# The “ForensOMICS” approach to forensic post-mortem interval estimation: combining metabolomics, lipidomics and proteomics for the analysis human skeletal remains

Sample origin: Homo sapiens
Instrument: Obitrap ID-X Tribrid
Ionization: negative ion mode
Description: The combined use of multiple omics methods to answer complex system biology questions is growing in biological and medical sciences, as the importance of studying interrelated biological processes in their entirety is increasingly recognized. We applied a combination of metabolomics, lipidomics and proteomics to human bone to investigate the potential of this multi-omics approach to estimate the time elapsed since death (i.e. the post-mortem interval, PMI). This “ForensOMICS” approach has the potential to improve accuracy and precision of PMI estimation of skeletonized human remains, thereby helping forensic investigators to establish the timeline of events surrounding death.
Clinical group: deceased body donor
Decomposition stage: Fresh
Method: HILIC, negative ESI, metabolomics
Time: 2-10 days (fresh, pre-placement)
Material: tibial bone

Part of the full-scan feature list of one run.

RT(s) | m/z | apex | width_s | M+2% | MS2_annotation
604 | 684.603 | 3.9e5 | 5 | 40 |
607 | 668.617 | 8.5e5 | 5 | 13 | C41H82NO5-
607 | 658.588 | 2.5e5 | 5 | 34 |
608 | 712.643 | 3.4e5 | 5 | 13 | C43H86NO6-
610 | 664.622 | 4.7e5 | 5 | 9 |
610 | 710.627 | 3.8e5 | 5 | - | C43H84NO6-
611 | 697.607 | 5.6e5 | 6 | 12 |
611 | 680.617 | 7.3e6 | 5 | 12 | C42H82NO5-
611 | 670.589 | 2.5e6 | 5 | 36 |
611 | 748.604 | 4.0e5 | 5 | 11 | C43H83NNaO7-
611 | 794.594 | 3.2e5 | 5 | - |
612 | 887.718 | 2.0e5 | 5 | 18 | SM 44:1;O2, C49H99N2O6P [M+HCOO]-
616 | 981.735 | 2.5e5 | 28 | - |
616 | 369.239 | 1.6e5 | 29 | - |
619 | 676.622 | 1.7e5 | 5 | - |
620 | 755.460 | 1.8e5 | 49 | 37 |
623 | 682.633 | 1.9e5 | 4 | - | C42H84NO5-
623 | 933.736 | 2.2e6 | 9 | 20 |
624 | 720.648 | 8.2e5 | 6 | 13 |
624 | 923.707 | 5.3e5 | 8 | 47 |
624 | 710.620 | 1.9e5 | 4 | - |
624 | 959.751 | 2.9e6 | 10 | 24 |
624 | 763.573 | 1.4e6 | 104 | 25 |
624 | 835.612 | 6.7e5 | 152 | 33 |
624 | 949.723 | 5.9e5 | 9 | 57 |
624 | 405.266 | 4.6e5 | 23 | - |
624 | 652.622 | 2.5e5 | 4 | 13 |
625 | 805.620 | 1.7e6 | 134 | 27 |
625 | 983.750 | 4.1e5 | 21 | - |
626 | 1009.766 | 1.6e5 | 13 | - |
627 | 678.638 | 3.8e6 | 6 | 13 |
627 | 668.609 | 2.4e5 | 6 | 30 |
627 | 694.633 | 3.4e7 | 5 | 12 | C43H84NO5-
627 | 684.604 | 4.8e6 | 5 | 37 |
627 | 762.620 | 1.5e6 | 5 | 15 | C44H85NNaO7-
627 | 711.623 | 1.1e6 | 5 | 13 |
627 | 808.611 | 8.2e5 | 5 | 22 |
627 | 733.643 | 2.3e5 | 5 | 13 |
627 | 830.607 | 1.6e5 | 5 | - |
628 | 648.625 | 2.3e5 | 5 | 19 |
628 | 824.590 | 1.9e5 | 4 | 24 |
631 | 677.549 | 2.8e5 | 5 | 13 |
632 | 907.716 | 2.0e5 | 20 | 40 |
637 | 708.648 | 9.7e5 | 5 | 12 | C43H85NO3 [M+HCOO]-
638 | 696.648 | 9.0e5 | 5 | 13 |
638 | 686.619 | 2.8e5 | 5 | 44 |
638 | 985.763 | 2.0e5 | 32 | - |
643 | 698.620 | 4.1e5 | 5 | 36 |
646 | 935.748 | 1.5e5 | 21 | - |
647 | 831.560 | 2.0e5 | 82 | - |
648 | 753.544 | 3.4e5 | 42 | 53 |
649 | 951.738 | 2.3e5 | 12 | 47 |
651 | 961.767 | 5.2e5 | 10 | 27 |
651 | 987.783 | 2.0e5 | 46 | - |
655 | 680.653 | 3.2e5 | 5 | 13 |
658 | 722.664 | 7.6e5 | 5 | 11 | C44H87NO3 [M+HCOO]-
658 | 712.635 | 3.8e5 | 5 | 38 |
669 | 795.591 | 5.6e5 | 52 | - |
669 | 954.648 | 1.8e5 | 79 | - |
678 | 369.239 | 2.1e5 | 79 | - |
679 | 846.751 | 2.4e5 | 5 | - |
679 | 481.328 | 2.3e5 | 53 | 39 |
680 | 797.591 | 2.9e5 | 49 | - |
680 | 873.607 | 2.4e5 | 57 | - |
690 | 514.891 | 2.7e5 | 135 | - |
694 | 848.767 | 3.2e5 | 5 | 18 |
698 | 436.875 | 1.6e5 | 88 | - |
701 | 868.632 | 1.9e5 | 18 | - |
701 | 582.878 | 1.9e5 | 132 | - |
703 | 446.904 | 2.9e5 | 160 | - |
704 | 367.242 | 5.8e5 | 81 | - |
704 | 869.630 | 1.8e5 | 20 | - |
705 | 867.630 | 2.7e5 | 20 | - |
709 | 508.874 | 1.7e5 | 159 | - |
712 | 368.888 | 1.6e5 | 113 | - |
730 | 582.878 | 1.7e5 | 19 | - |
734 | 867.630 | 2.2e5 | 17 | - |
737 | 481.328 | 1.8e5 | 17 | - |
738 | 868.633 | 1.6e5 | 16 | - |
745 | 405.266 | 5.2e5 | 10 | 3 |
758 | 446.904 | 3.0e5 | 21 | - |
759 | 384.933 | 1.9e5 | 22 | - |
759 | 508.874 | 1.7e5 | 20 | - |
761 | 582.878 | 1.7e5 | 19 | - |
762 | 909.677 | 1.8e5 | 11 | 74 |
763 | 877.659 | 1.5e6 | 147 | 38 |
763 | 559.344 | 1.6e5 | 18 | - |
763 | 367.242 | 6.3e5 | 18 | 36 |
763 | 867.630 | 3.3e5 | 9 | 71 |
763 | 481.328 | 2.0e5 | 16 | - |
763 | 368.888 | 1.5e5 | 21 | - |
764 | 514.891 | 2.5e5 | 19 | - |
766 | 452.920 | 1.7e5 | 21 | - |
782 | 867.630 | 3.2e5 | 14 | 60 |
792 | 911.677 | 1.8e5 | 18 | 22 |
794 | 909.677 | 2.2e5 | 19 | - |
807 | 919.706 | 1.1e6 | 54 | 40 |
815 | 909.677 | 2.5e5 | 24 | 68 |
833 | 987.786 | 2.5e5 | 63 | - |
838 | 978.760 | 1.5e5 | 59 | - |
842 | 988.788 | 2.0e5 | 86 | - |
844 | 977.757 | 2.0e5 | 59 | - |
